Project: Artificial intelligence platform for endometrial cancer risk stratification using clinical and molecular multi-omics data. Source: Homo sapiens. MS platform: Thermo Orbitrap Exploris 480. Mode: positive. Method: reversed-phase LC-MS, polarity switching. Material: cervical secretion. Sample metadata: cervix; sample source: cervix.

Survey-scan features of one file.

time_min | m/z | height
6.09 | 366.225 | 9.9e5
6.11 | 79.018 | 1.2e6
6.12 | 318.279 | 3.1e6
6.12 | 262.238 | 8.8e5
6.13 | 140.104 | 1.1e6
6.15 | 320.295 | 3.3e6
6.15 | 760.912 | 1.9e6
6.15 | 457.219 | 1.7e6
6.15 | 161.066 | 9.8e5
6.15 | 268.999 | 9.1e5
6.16 | 1014.214 | 2.2e6
6.22 | 421.273 | 1.9e6
6.23 | 236.162 | 5.5e6
6.23 | 214.180 | 4.0e6
6.23 | 276.269 | 3.6e6
6.23 | 500.379 | 2.2e6
6.23 | 315.134 | 1.4e6
6.23 | 505.334 | 1.4e6
6.23 | 179.143 | 9.9e5
6.23 | 95.086 | 7.1e5
6.24 | 827.440 | 2.6e6
6.24 | 370.256 | 1.1e6
6.25 | 455.255 | 1.2e6
6.25 | 433.273 | 8.9e5
6.26 | 779.064 | 1.5e6
6.27 | 328.248 | 1.3e6
6.28 | 320.295 | 3.6e6
6.28 | 173.078 | 6.2e5
6.32 | 107.967 | 1.0e6
6.32 | 376.212 | 1.0e6
6.33 | 379.257 | 2.3e6
6.33 | 872.634 | 1.7e6
6.35 | 318.300 | 3.8e6
6.35 | 256.264 | 2.5e6
6.35 | 154.120 | 8.8e5
6.36 | 198.185 | 4.6e6
6.36 | 180.175 | 3.8e6
6.36 | 288.155 | 2.9e6
6.37 | 255.207 | 4.5e6
6.37 | 277.189 | 4.3e6
6.37 | 872.133 | 1.3e6
6.37 | 410.208 | 9.0e5
6.38 | 388.226 | 3.5e6
6.39 | 99.512 | 5.8e5
6.41 | 370.256 | 1.4e6
6.41 | 359.236 | 9.9e5
6.41 | 368.241 | 9.4e5
6.41 | 217.105 | 6.6e5
6.43 | 520.372 | 7.9e5
6.44 | 214.253 | 2.2e6
6.44 | 359.200 | 1.8e6
6.44 | 80.050 | 1.7e6
6.44 | 474.300 | 1.6e6
6.44 | 381.182 | 1.0e6
6.44 | 160.045 | 9.8e5
6.44 | 483.353 | 6.7e5
6.45 | 346.009 | 1.5e6
6.45 | 76.039 | 1.4e6
6.45 | 258.279 | 1.2e6
6.45 | 315.214 | 9.0e5
6.45 | 302.020 | 6.4e5
6.46 | 88.076 | 1.4e6
6.47 | 149.023 | 1.8e6
6.47 | 505.334 | 1.1e6
6.48 | 200.237 | 2.8e6
6.48 | 161.066 | 6.3e5
6.49 | 310.272 | 2.0e6
6.49 | 872.383 | 1.4e6
6.49 | 186.222 | 1.1e6
6.49 | 521.356 | 9.1e5
6.49 | 145.133 | 6.8e5
6.50 | 191.107 | 2.1e6
6.50 | 381.167 | 1.7e6
6.50 | 948.223 | 9.0e5
6.50 | 872.132 | 8.6e5
6.50 | 135.080 | 8.3e5
6.50 | 367.991 | 7.2e5
6.50 | 351.233 | 6.3e5
6.51 | 379.257 | 3.3e6
6.51 | 209.117 | 2.4e6
6.51 | 844.377 | 1.7e6
6.51 | 263.270 | 1.2e6
6.53 | 295.246 | 5.9e5
6.54 | 353.230 | 1.4e6
6.55 | 277.216 | 1.8e6
6.55 | 324.251 | 7.9e5
6.56 | 272.259 | 3.3e6
6.56 | 254.248 | 1.8e6
6.56 | 451.172 | 1.2e6
6.56 | 429.191 | 1.1e6
6.56 | 266.248 | 1.1e6
6.56 | 302.269 | 7.9e5
6.56 | 114.128 | 6.4e5
6.56 | 173.078 | 5.8e5
6.56 | 147.157 | 5.4e5
6.57 | 100.112 | 2.3e6
6.57 | 348.214 | 2.0e6
6.57 | 268.189 | 7.5e5
6.57 | 117.102 | 7.0e5
6.58 | 193.159 | 5.3e6
6.58 | 175.148 | 4.7e6
6.58 | 211.169 | 4.5e6
6.58 | 95.086 | 2.8e6
6.58 | 229.180 | 2.1e6
6.58 | 81.070 | 1.8e6
6.58 | 109.101 | 1.6e6
6.58 | 271.227 | 1.1e6
6.58 | 308.222 | 1.1e6
6.58 | 93.037 | 1.1e6
6.58 | 83.060 | 5.2e5
6.59 | 292.227 | 3.1e6
6.59 | 332.220 | 2.3e6
6.59 | 83.086 | 9.7e5
6.59 | 101.120 | 7.0e5
6.59 | 73.076 | 6.4e5
6.60 | 133.142 | 3.8e6
6.60 | 320.295 | 3.5e6
6.60 | 520.372 | 1.4e6
6.60 | 414.300 | 1.3e6
6.60 | 275.201 | 7.0e5
6.60 | 324.001 | 5.3e5
6.61 | 181.086 | 3.5e6
6.61 | 334.235 | 3.1e6
6.61 | 235.238 | 2.0e6
6.61 | 285.071 | 1.7e6
6.61 | 332.316 | 1.1e6
6.61 | 261.222 | 7.7e5
6.61 | 276.232 | 6.7e5
6.63 | 135.084 | 2.0e6
6.63 | 789.104 | 8.3e5
6.64 | 439.260 | 4.5e6
6.64 | 310.272 | 3.3e6
6.64 | 461.242 | 1.7e6
6.64 | 318.279 | 1.6e6
6.64 | 310.237 | 1.2e6
6.64 | 342.264 | 7.8e5
6.65 | 337.254 | 9.5e5
6.66 | 104.107 | 3.9e6
6.66 | 350.230 | 3.0e6
6.66 | 72.081 | 2.9e6
6.66 | 90.091 | 2.6e6
6.66 | 255.159 | 2.1e6
6.66 | 117.110 | 1.6e6
6.66 | 338.260 | 9.0e5
6.66 | 872.635 | 8.7e5
6.66 | 353.249 | 7.4e5
6.67 | 354.261 | 3.8e6
6.68 | 76.075 | 4.6e6
6.69 | 843.874 | 4.8e6
6.71 | 92.057 | 3.4e6
6.72 | 645.566 | 3.0e6
6.74 | 134.097 | 4.1e6
6.76 | 246.152 | 4.7e6
6.77 | 292.202 | 2.6e6
6.77 | 200.165 | 2.6e6
6.78 | 436.317 | 5.0e6
6.79 | 261.222 | 3.3e6
6.79 | 230.248 | 1.4e6
6.80 | 278.248 | 5.1e6
6.80 | 318.315 | 3.3e6
6.80 | 228.269 | 2.8e6
6.80 | 346.009 | 2.1e6
6.80 | 277.119 | 1.9e6
6.81 | 310.236 | 4.3e6
6.81 | 298.274 | 4.0e6
6.81 | 228.196 | 2.6e6
6.82 | 250.253 | 1.3e6
6.82 | 329.005 | 1.2e6
6.84 | 861.386 | 2.6e6
6.84 | 135.084 | 2.2e6
6.84 | 353.249 | 1.0e6
6.85 | 204.102 | 4.2e6
6.86 | 160.076 | 1.7e6
6.86 | 140.002 | 1.0e6
6.87 | 843.124 | 1.8e6
6.87 | 173.079 | 6.6e5
6.89 | 295.131 | 5.0e6
6.89 | 512.335 | 1.6e6
6.89 | 186.995 | 7.1e5
6.90 | 324.287 | 3.1e6
6.90 | 157.170 | 8.8e5
6.90 | 164.921 | 7.2e5
6.91 | 352.246 | 5.4e6
6.91 | 843.626 | 2.3e6
6.91 | 861.135 | 2.2e6
6.91 | 469.183 | 2.0e6
6.91 | 140.105 | 1.2e6
6.91 | 290.285 | 9.2e5
6.91 | 293.211 | 8.2e5
6.91 | 320.295 | 7.9e5
6.92 | 295.246 | 7.8e5
6.95 | 437.193 | 2.9e6
6.96 | 354.261 | 3.6e6
6.96 | 467.194 | 2.6e6
6.96 | 415.211 | 2.5e6
6.96 | 445.212 | 2.3e6
6.97 | 276.232 | 1.6e6
6.97 | 209.117 | 9.3e5
6.97 | 524.372 | 6.7e5
6.97 | 453.168 | 6.6e5
6.98 | 83.086 | 8.9e5
6.99 | 279.123 | 1.7e6
6.99 | 294.204 | 1.5e6
7.00 | 254.212 | 1.9e6
7.00 | 242.284 | 1.6e6
7.00 | 496.340 | 1.2e6
7.01 | 344.279 | 2.5e6
7.01 | 860.886 | 9.8e5
7.01 | 131.118 | 8.0e5
7.02 | 75.063 | 6.4e5
7.03 | 676.483 | 1.4e6
7.03 | 720.510 | 8.7e5
7.05 | 298.137 | 1.8e6
7.05 | 214.253 | 1.4e6
7.06 | 133.065 | 4.7e6
7.06 | 632.458 | 2.5e6
7.06 | 431.206 | 1.5e6
7.06 | 469.162 | 1.2e6
7.06 | 478.410 | 9.3e5
7.07 | 83.060 | 7.6e5
7.07 | 130.123 | 6.7e5
7.08 | 434.384 | 1.6e6
7.08 | 500.392 | 1.3e6
7.09 | 588.432 | 4.0e6
7.09 | 583.255 | 2.3e6
7.09 | 286.274 | 2.1e6
7.09 | 312.253 | 1.8e6
7.09 | 292.228 | 1.8e6
7.09 | 295.227 | 1.6e6
7.09 | 389.973 | 8.1e5
7.10 | 272.295 | 4.6e6
7.10 | 397.200 | 2.5e6
7.10 | 295.260 | 1.8e6
7.10 | 462.343 | 1.6e6
7.10 | 105.070 | 7.9e5
7.12 | 281.139 | 5.2e6
7.12 | 516.296 | 3.1e6
7.12 | 107.086 | 2.3e6
7.12 | 295.118 | 2.2e6
7.12 | 324.002 | 6.7e5
7.13 | 191.107 | 3.9e6
7.14 | 259.167 | 1.3e6
7.14 | 366.225 | 8.9e5
7.14 | 217.105 | 7.0e5
7.15 | 339.154 | 1.4e6
7.15 | 219.175 | 6.2e5
7.15 | 173.078 | 5.3e5
7.16 | 683.318 | 2.3e6
7.16 | 493.259 | 2.2e6
7.17 | 558.434 | 1.4e6
7.17 | 461.308 | 1.2e6
7.17 | 843.876 | 1.1e6
7.17 | 305.286 | 1.0e6
7.17 | 302.020 | 7.2e5
7.18 | 358.331 | 1.6e6
7.19 | 412.327 | 4.0e6
7.19 | 417.282 | 1.3e6
7.19 | 536.452 | 1.1e6
7.19 | 131.118 | 6.7e5
7.20 | 172.170 | 2.3e6
7.20 | 453.369 | 1.7e6
7.20 | 364.245 | 1.2e6
7.20 | 395.301 | 1.1e6
7.22 | 294.243 | 5.1e6
7.22 | 295.227 | 2.3e6
7.22 | 277.216 | 2.3e6
7.22 | 358.295 | 1.2e6
7.23 | 135.080 | 3.1e6
7.23 | 312.253 | 2.3e6
7.23 | 851.397 | 2.1e6
7.23 | 281.139 | 1.3e6
7.23 | 284.295 | 9.6e5
7.23 | 295.118 | 8.3e5
7.23 | 101.107 | 6.3e5
7.23 | 100.076 | 5.9e5
7.24 | 240.232 | 3.4e6
7.24 | 256.227 | 2.4e6
7.24 | 278.209 | 2.3e6
7.24 | 272.295 | 2.1e6
7.24 | 343.295 | 2.0e6
7.24 | 365.277 | 1.8e6
7.24 | 492.426 | 1.6e6
7.24 | 368.301 | 1.3e6
7.24 | 351.274 | 9.7e5
7.24 | 238.120 | 9.6e5
7.24 | 259.095 | 7.8e5
7.25 | 431.206 | 2.4e6
7.25 | 279.123 | 1.7e6
7.25 | 325.321 | 1.5e6
7.25 | 272.259 | 1.4e6
7.25 | 594.160 | 1.2e6
7.25 | 512.242 | 1.2e6
7.25 | 298.137 | 7.9e5
7.25 | 268.999 | 7.3e5
7.28 | 472.303 | 3.7e6
7.28 | 494.285 | 1.7e6
7.28 | 307.248 | 1.3e6
7.28 | 159.117 | 1.2e6
7.28 | 308.222 | 9.8e5
7.28 | 301.141 | 8.9e5
7.28 | 330.204 | 8.8e5
7.29 | 432.311 | 1.5e6
7.30 | 292.226 | 3.0e6
7.30 | 370.295 | 1.4e6
7.30 | 367.991 | 8.6e5
7.30 | 325.201 | 7.3e5
7.30 | 236.242 | 5.7e5
7.32 | 332.220 | 2.8e6
7.32 | 392.254 | 1.5e6
7.32 | 366.225 | 1.0e6
7.32 | 275.201 | 7.7e5
7.33 | 285.204 | 1.6e6
7.33 | 209.117 | 9.3e5
7.33 | 217.105 | 7.7e5
7.33 | 550.468 | 5.6e5
7.34 | 252.269 | 2.1e6
7.35 | 322.272 | 2.1e6
7.35 | 264.269 | 1.6e6
7.35 | 354.228 | 1.5e6
7.35 | 352.225 | 8.2e5
7.35 | 353.352 | 5.8e5
7.36 | 221.117 | 2.7e6
7.36 | 329.220 | 2.0e6
7.36 | 307.238 | 1.9e6
7.36 | 277.180 | 1.1e6
7.36 | 245.227 | 9.4e5
7.36 | 297.242 | 6.9e5
7.36 | 114.091 | 5.7e5
7.37 | 280.264 | 5.4e6
7.37 | 263.237 | 2.1e6
7.37 | 316.285 | 1.9e6
7.37 | 241.178 | 1.6e6
7.37 | 372.322 | 1.2e6
7.37 | 281.248 | 1.1e6
7.37 | 181.101 | 1.0e6
7.37 | 251.237 | 6.2e5
7.37 | 464.358 | 5.3e5
7.38 | 314.269 | 4.0e6
7.38 | 334.235 | 2.6e6
7.38 | 138.089 | 1.2e6
7.38 | 109.101 | 9.0e5
7.38 | 95.086 | 8.2e5
7.39 | 156.138 | 9.4e5
7.39 | 337.235 | 5.1e5
7.40 | 451.172 | 1.1e6
7.40 | 505.277 | 6.3e5
7.40 | 491.345 | 5.4e5
7.43 | 284.331 | 5.1e6
7.43 | 389.973 | 9.3e5
7.43 | 417.218 | 7.5e5
7.43 | 861.388 | 6.8e5
7.45 | 83.060 | 7.1e5
7.45 | 279.123 | 6.8e5
7.46 | 304.290 | 2.4e6
7.46 | 253.253 | 1.5e6
7.46 | 341.305 | 9.0e5
7.47 | 316.285 | 5.0e6
7.47 | 280.264 | 4.0e6
7.47 | 263.237 | 2.4e6
7.47 | 505.361 | 2.0e6
7.47 | 281.248 | 1.9e6
7.47 | 299.259 | 1.6e6
7.47 | 222.149 | 1.1e6
7.47 | 245.227 | 1.1e6
7.47 | 374.338 | 9.4e5
7.47 | 255.252 | 9.3e5
7.47 | 503.346 | 6.1e5
7.48 | 302.306 | 4.6e6
7.48 | 284.295 | 1.5e6
7.48 | 435.178 | 8.8e5
7.48 | 130.159 | 6.9e5
7.48 | 268.999 | 6.5e5
7.49 | 317.157 | 1.7e6
7.49 | 251.237 | 1.3e6
7.49 | 302.269 | 1.3e6
7.49 | 483.379 | 6.4e5
7.49 | 173.078 | 5.0e5
7.50 | 337.254 | 5.5e6
7.50 | 279.232 | 4.9e6
7.50 | 318.300 | 3.9e6
7.50 | 286.311 | 2.9e6
7.50 | 270.243 | 1.9e6
7.50 | 253.129 | 1.1e6
7.50 | 493.361 | 8.3e5
7.50 | 352.225 | 8.0e5
7.50 | 164.920 | 6.7e5
7.50 | 843.625 | 5.5e5
7.51 | 370.307 | 1.3e6
7.51 | 457.270 | 8.7e5
7.51 | 313.257 | 5.8e5
7.51 | 304.329 | 5.4e5
7.53 | 326.378 | 1.4e6
7.53 | 278.220 | 1.2e6
7.53 | 179.143 | 1.1e6
7.53 | 660.489 | 7.1e5
7.54 | 254.248 | 3.8e6
7.54 | 276.232 | 8.4e5
7.54 | 259.206 | 8.4e5
7.54 | 616.463 | 8.3e5
7.54 | 295.227 | 8.0e5
